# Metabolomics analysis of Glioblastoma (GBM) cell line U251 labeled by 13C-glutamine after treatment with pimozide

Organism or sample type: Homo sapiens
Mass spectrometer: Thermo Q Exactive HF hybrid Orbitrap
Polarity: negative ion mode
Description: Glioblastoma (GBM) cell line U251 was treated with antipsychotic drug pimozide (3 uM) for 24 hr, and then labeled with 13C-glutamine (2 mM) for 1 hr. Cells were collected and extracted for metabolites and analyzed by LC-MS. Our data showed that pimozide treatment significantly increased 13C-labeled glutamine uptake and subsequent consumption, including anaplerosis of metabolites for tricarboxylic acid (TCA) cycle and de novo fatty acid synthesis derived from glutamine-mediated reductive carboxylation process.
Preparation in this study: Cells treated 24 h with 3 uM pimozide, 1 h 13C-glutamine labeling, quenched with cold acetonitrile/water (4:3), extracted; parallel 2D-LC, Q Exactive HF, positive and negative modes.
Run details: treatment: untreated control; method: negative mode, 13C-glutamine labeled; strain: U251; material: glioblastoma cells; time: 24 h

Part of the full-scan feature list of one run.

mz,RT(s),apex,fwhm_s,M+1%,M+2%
262.044,99,3.0e5,1,-,-
171.029,99,2.9e5,1,-,-
663.021,99,2.9e5,1,-,-
165.078,99,2.7e5,1,-,-
189.033,99,2.6e5,1,-,-
126.987,99,2.4e5,1,-,-
129.019,99,2.3e5,1,-,-
521.102,99,2.2e5,1,-,-
293.045,99,2.2e5,1,-,-
235.046,99,1.9e5,1,-,-
304.046,99,1.9e5,1,-,-
158.046,99,1.9e5,1,-,-
269.025,99,1.8e5,1,-,-
228.085,99,1.8e5,1,-,-
176.002,99,1.7e5,1,-,-
224.024,99,1.6e5,1,-,-
362.050,99,1.2e6,1,-,-
177.051,99,8.5e5,1,-,-
332.110,99,6.3e5,1,-,-
243.062,99,4.8e5,1,-,-
221.030,99,4.3e5,1,-,-
71.014,99,3.3e5,1,-,-
205.035,99,3.2e5,3,-,-
225.008,99,2.9e5,1,-,-
217.012,99,2.8e5,1,-,-
369.099,99,2.7e5,1,-,-
229.083,99,2.7e5,1,-,-
317.482,99,2.5e5,1,-,-
257.028,99,2.4e5,1,-,-
189.051,99,1.6e5,1,-,-
613.140,99,1.4e6,1,25,-
114.020,99,9.3e5,1,-,-
286.054,99,9.1e5,1,-,-
463.998,99,7.7e5,2,10,-
242.078,99,6.7e5,1,-,-
434.053,99,6.4e5,1,-,-
156.030,99,6.2e5,1,-,-
563.951,99,6.2e5,1,-,-
242.028,99,5.1e5,1,-,-
139.051,99,4.8e5,1,-,-
288.083,99,4.6e5,1,-,-
390.115,99,4.2e5,1,-,-
119.035,99,4.2e5,1,-,-
233.996,99,3.8e5,1,-,-
92.034,99,3.8e5,1,-,-
244.130,99,2.7e5,1,-,-
493.978,99,2.6e5,1,-,-
414.043,99,2.4e5,1,-,-
542.067,99,2.1e5,1,-,-
231.999,100,1.2e6,1,-,-
88.040,100,7.8e5,1,-,-
187.042,100,6.9e5,1,-,-
166.051,100,6.1e5,1,-,-
499.975,100,4.3e5,2,-,-
404.015,100,3.5e5,1,-,-
764.051,100,2.9e5,1,-,-
280.052,100,2.7e5,1,-,-
253.981,100,2.6e5,1,-,-
401.015,100,2.4e5,1,-,-
316.963,100,2.3e5,1,-,-
404.131,100,2.1e5,1,-,-
326.992,100,2.1e5,1,-,-
208.983,100,1.9e5,1,-,-
144.012,100,7.0e5,1,-,-
100.023,100,6.8e5,1,-,-
260.057,100,3.6e5,1,-,-
102.056,100,2.6e5,1,-,-
603.033,100,2.6e5,1,-,-
182.023,100,3.8e5,1,-,-
249.055,100,3.8e5,2,-,-
291.452,100,2.5e5,2,-,-
164.836,100,1.8e5,1,-,-
566.090,100,1.8e5,1,-,-
583.911,100,1.6e5,1,-,-
540.053,100,1.6e6,2,18,-
216.031,100,1.3e6,1,-,-
720.060,100,7.1e5,1,22,39
576.030,100,6.6e5,2,20,34
254.071,100,6.5e5,1,-,-
206.002,100,5.3e5,1,-,-
592.043,100,3.4e5,1,-,-
184.020,100,2.5e5,1,-,-
207.999,100,1.6e5,1,-,-
146.028,100,1.3e6,2,-,-
662.604,100,3.2e5,1,-,-
204.033,100,2.3e5,1,-,-
234.061,100,1.8e5,1,-,-
730.090,100,4.9e5,2,32,-
248.022,100,3.6e5,2,-,-
253.040,100,1.8e5,1,-,-
161.046,101,2.6e5,2,-,-
195.051,101,1.9e5,2,-,-
404.046,101,1.2e6,3,-,-
272.088,101,1.2e6,2,13,-
623.194,101,4.9e5,2,-,-
288.065,101,3.7e5,2,-,-
277.105,101,3.1e5,2,-,-
645.175,101,1.8e5,2,-,-
640.159,101,1.1e6,2,24,12
344.032,101,8.4e5,3,17,-
